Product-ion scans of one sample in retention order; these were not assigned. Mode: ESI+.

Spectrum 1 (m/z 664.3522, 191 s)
strong (>30%): 214.144 299.197 460.278 664.359
medium (5-30%): 109.102 121.104 168.101 214.105 215.145 216.104 268.109 271.203 293.185 300.199 331.206 461.281 462.290 662.401

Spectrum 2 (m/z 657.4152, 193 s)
strong (>30%): 326.244 439.328
medium (5-30%): 100.111 171.149 199.146 200.152 210.149 327.250 440.333 441.323
weak (<5%): 101.115 213.162 328.253 340.254 453.345 655.329

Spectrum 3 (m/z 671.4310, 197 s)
strong (>30%): 340.260 453.344
medium (5-30%): 100.112 101.115 185.167 210.148 213.161 341.263 387.213 454.349
weak (<5%): 142.091 214.166 349.239 375.215 459.285

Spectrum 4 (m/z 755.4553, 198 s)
strong (>30%): 387.213 755.454
medium (5-30%): 388.217 389.224 398.236 688.337
weak (<5%): 346.166 363.177

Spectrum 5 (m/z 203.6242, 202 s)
strong (>30%): 105.070 128.052 142.068 182.100 184.115
medium (5-30%): 109.062 131.084 141.072 146.074 153.054 168.079

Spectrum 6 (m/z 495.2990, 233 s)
strong (>30%): 235.100 253.111 271.122 285.138 303.148 493.277 495.299
medium (5-30%): 186.113 189.094 236.108 241.113 254.082 254.112 265.110 267.091 267.127 268.119 269.134 272.123 273.141 286.141 289.132

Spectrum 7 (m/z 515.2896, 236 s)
strong (>30%): 289.274
medium (5-30%): 109.028 191.005 197.224 271.268 289.312 290.279
weak (<5%): 209.005

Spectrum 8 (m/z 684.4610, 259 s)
strong (>30%): 684.462
medium (5-30%): 167.084 179.180 201.069 207.175 227.046 244.073 276.232 354.238 407.238 424.263 425.256 450.237 466.271 467.339 630.434 631.434 648.435 649.443
weak (<5%): 224.201 406.253

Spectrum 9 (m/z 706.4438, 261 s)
strong (>30%): 706.444
medium (5-30%): 350.213 399.212 420.239 506.261 508.234 619.405 662.451 664.448
weak (<5%): 419.235 428.283 703.376

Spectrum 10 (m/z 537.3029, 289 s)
strong (>30%): 537.304
medium (5-30%): 107.091 127.043 132.993 239.236
weak (<5%): 439.260

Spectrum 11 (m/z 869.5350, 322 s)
strong (>30%): 869.537
medium (5-30%): 422.267 755.461 797.461 853.527

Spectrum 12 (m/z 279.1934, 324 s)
strong (>30%): 279.193
medium (5-30%): 91.057 149.025 277.216
weak (<5%): 164.151

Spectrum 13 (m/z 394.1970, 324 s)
strong (>30%): 394.197
medium (5-30%): 140.051
weak (<5%): 91.054 105.066 114.037 117.069 119.024 119.083 121.023 131.082 134.097 139.041 143.082 144.091 145.103 152.054 166.070 169.098 180.086 181.090 211.146 392.230

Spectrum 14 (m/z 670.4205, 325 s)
strong (>30%): 468.311 670.420
medium (5-30%): 142.085 196.134 313.215 337.112 339.198 413.268

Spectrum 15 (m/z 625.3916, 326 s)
strong (>30%): 625.392
medium (5-30%): 622.030
weak (<5%): 233.184 263.161 291.194 332.943 375.198 541.018 622.435 623.028

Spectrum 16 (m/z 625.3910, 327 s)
strong (>30%): 625.392
medium (5-30%): 539.994 622.027 622.436 623.043
weak (<5%): 223.143

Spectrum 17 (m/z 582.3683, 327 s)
strong (>30%): 357.299 582.368
medium (5-30%): 237.775 243.130 247.241 284.263 339.284 340.293 344.199 354.245 358.295

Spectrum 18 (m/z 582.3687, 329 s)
strong (>30%): 357.300 582.369
medium (5-30%): 149.129 243.113 265.249 266.257 347.164 358.298

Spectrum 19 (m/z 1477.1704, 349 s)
strong (>30%): 669.153 749.079 750.085 751.078
medium (5-30%): 223.149 421.198 481.221 549.107 609.124 670.162 752.081
weak (<5%): 261.163 339.206 381.197 407.079 422.197 467.107 485.120 610.143 751.177 753.087 1477.162

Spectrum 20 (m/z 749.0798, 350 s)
strong (>30%): 223.148 421.198 749.082
medium (5-30%): 181.102 209.131 224.152 237.166 239.139 241.157 242.163 261.166 279.175 280.183 297.186 361.179 362.107 379.194 425.101 439.210 481.214 549.031 669.152

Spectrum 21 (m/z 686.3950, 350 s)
strong (>30%): 142.086 242.137 355.221 482.322 483.325
medium (5-30%): 114.091 143.089 210.150 243.141 299.237 356.226 484.324
weak (<5%): 115.097 211.151 268.120 300.247 327.227 328.227 357.226 686.391

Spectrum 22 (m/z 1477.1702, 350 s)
strong (>30%): 669.155 749.078 751.079 752.078
medium (5-30%): 241.160 380.199 421.198 425.097 467.108 481.220 489.080 549.108 550.108 609.130 610.129 670.151 689.046 749.180 750.081 753.087 1477.161
weak (<5%): 490.099

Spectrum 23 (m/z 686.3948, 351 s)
strong (>30%): 142.087 242.138 355.223 482.322
medium (5-30%): 114.092 143.089 210.149 243.140 327.227 356.228 483.323 484.326
weak (<5%): 115.095 186.155 196.131 211.152 214.145 299.234 481.803 485.336 686.385

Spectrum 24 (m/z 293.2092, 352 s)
strong (>30%): 293.209
medium (5-30%): 151.113 161.093 161.133 277.214 278.226 291.191
weak (<5%): 131.089

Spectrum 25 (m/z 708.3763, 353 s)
strong (>30%): 708.377
medium (5-30%): 549.286 550.289
weak (<5%): 133.101

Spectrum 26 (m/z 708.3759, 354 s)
strong (>30%): 708.378
medium (5-30%): 182.078 549.287 550.294
weak (<5%): 168.135 349.214 467.240

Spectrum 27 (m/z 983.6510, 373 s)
strong (>30%): 983.651
weak (<5%): 983.780

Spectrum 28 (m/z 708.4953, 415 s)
strong (>30%): 341.206 493.276 708.496
medium (5-30%): 494.284

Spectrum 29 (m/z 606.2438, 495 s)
strong (>30%): 475.208 476.221 477.225 500.219 503.245 515.242 521.261 531.242 532.242 549.248 550.256 551.266 559.235 591.260
medium (5-30%): 459.214 478.238 485.235 487.213 521.216 560.239 577.239 592.268

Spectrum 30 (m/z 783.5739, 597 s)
strong (>30%): 393.298 413.266
medium (5-30%): 394.300 414.271
weak (<5%): 145.060 171.002 189.019 281.171 285.238 301.142 302.150 313.275 395.303 412.343 414.368 415.270 781.549

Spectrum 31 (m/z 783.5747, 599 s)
strong (>30%): 393.298 413.267
medium (5-30%): 301.140 394.302 395.305 414.271
weak (<5%): 189.015 285.243 301.182 396.307 396.415 415.272 434.313 523.470

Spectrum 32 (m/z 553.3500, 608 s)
strong (>30%): 383.221 553.351
medium (5-30%): 255.102 384.223 385.219
weak (<5%): 351.188

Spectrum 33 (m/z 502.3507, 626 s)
strong (>30%): 502.350
medium (5-30%): 128.072 150.058 172.098 254.098 268.117 442.335
weak (<5%): 111.041

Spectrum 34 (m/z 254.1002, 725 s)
strong (>30%): 172.097 254.100
medium (5-30%): 173.100 194.076
weak (<5%): 87.042 158.082 186.110 195.079

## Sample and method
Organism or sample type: Cyanobacteria
Mass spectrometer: maXis
Study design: A library of fractions from cyanobacterial collections was profiled by LC-MS/MS for natural product discovery on plates 32, 33 and 34. Runs are fractions of different collections plus solvent blanks; no experimental groups are compared.
Project: Cyanobacteria Plate 32 33 34
Tags: cyanobacterial extracts
